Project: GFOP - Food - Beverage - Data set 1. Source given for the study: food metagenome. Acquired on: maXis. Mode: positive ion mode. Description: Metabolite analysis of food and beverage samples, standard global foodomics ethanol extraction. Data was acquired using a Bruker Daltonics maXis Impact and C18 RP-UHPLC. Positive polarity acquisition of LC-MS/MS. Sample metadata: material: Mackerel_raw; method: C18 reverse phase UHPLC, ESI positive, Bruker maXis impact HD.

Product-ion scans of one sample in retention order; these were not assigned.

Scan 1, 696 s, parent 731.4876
strong (>30%): 663.4944 664.5016
medium (5-30%): 339.2911 729.4779 184.0701 665.4979

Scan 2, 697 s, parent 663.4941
strong (>30%): 663.4955
medium (5-30%): 351.2275

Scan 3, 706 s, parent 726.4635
strong (>30%): 685.4366 686.4399
medium (5-30%): 687.4432

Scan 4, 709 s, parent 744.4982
strong (>30%): 741.4924 744.4966 742.4944 359.2570
medium (5-30%): 701.4583 702.4561 164.0089 120.9664 390.2814 461.2023

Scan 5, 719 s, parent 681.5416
strong (>30%): 681.5444
weak (<5%): 615.4998

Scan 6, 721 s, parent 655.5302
strong (>30%): 655.5304
medium (5-30%): 589.4768 590.4855

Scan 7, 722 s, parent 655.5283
strong (>30%): 655.5282
medium (5-30%): 589.4855
weak (<5%): 590.4868 311.2636

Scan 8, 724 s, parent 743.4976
strong (>30%): 743.4932 741.4917
medium (5-30%): 701.4485 741.4163 359.2587 164.0092
weak (<5%): 603.4818 390.2773 279.2684

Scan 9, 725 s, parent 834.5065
strong (>30%): 834.5057
medium (5-30%): 552.2486 184.0717 373.2123 167.9799 487.2165
weak (<5%): 185.9881 327.2259 506.2621 441.2401

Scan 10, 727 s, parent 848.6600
strong (>30%): 848.6603
weak (<5%): 184.0740 793.4814

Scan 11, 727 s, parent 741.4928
strong (>30%): 741.4932
medium (5-30%): 739.4743 701.4548 184.0759

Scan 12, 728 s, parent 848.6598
strong (>30%): 848.6600
weak (<5%): 184.0734 846.6411 668.6032 669.4838

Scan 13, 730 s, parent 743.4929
strong (>30%): 741.4929 743.4914
medium (5-30%): 701.4468 359.2596
weak (<5%): 390.2780 675.5377

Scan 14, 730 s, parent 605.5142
strong (>30%): 605.5126
weak (<5%): 603.3586 603.5150

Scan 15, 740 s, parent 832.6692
strong (>30%): 832.6655
medium (5-30%): 184.0742
weak (<5%): 552.2532 373.2101 506.2608 185.9889 167.9819 487.2225 830.6437

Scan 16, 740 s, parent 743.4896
strong (>30%): 741.4922 743.4948
medium (5-30%): 701.4559 184.0771 702.4608 164.0110 740.5170 604.4857 603.4776 359.2574

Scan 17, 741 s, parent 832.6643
strong (>30%): 832.6653
weak (<5%): 184.0757

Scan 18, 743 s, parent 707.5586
strong (>30%): 707.5585
weak (<5%): 705.4778 705.8217

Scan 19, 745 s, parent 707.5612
strong (>30%): 707.5580
weak (<5%): 705.7808

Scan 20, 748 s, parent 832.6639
strong (>30%): 832.6630
weak (<5%): 184.0742 185.9903 487.2233 373.2146 552.2554 830.5648 146.9825 207.9966

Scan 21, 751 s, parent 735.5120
strong (>30%): 667.5261 668.5325
medium (5-30%): 669.5355 184.0753

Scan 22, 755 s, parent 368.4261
strong (>30%): 368.4255
medium (5-30%): 324.3293
weak (<5%): 325.3250

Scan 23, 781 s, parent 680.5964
strong (>30%): 680.5958
weak (<5%): 677.6036

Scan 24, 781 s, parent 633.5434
strong (>30%): 633.5450
weak (<5%): 633.4018
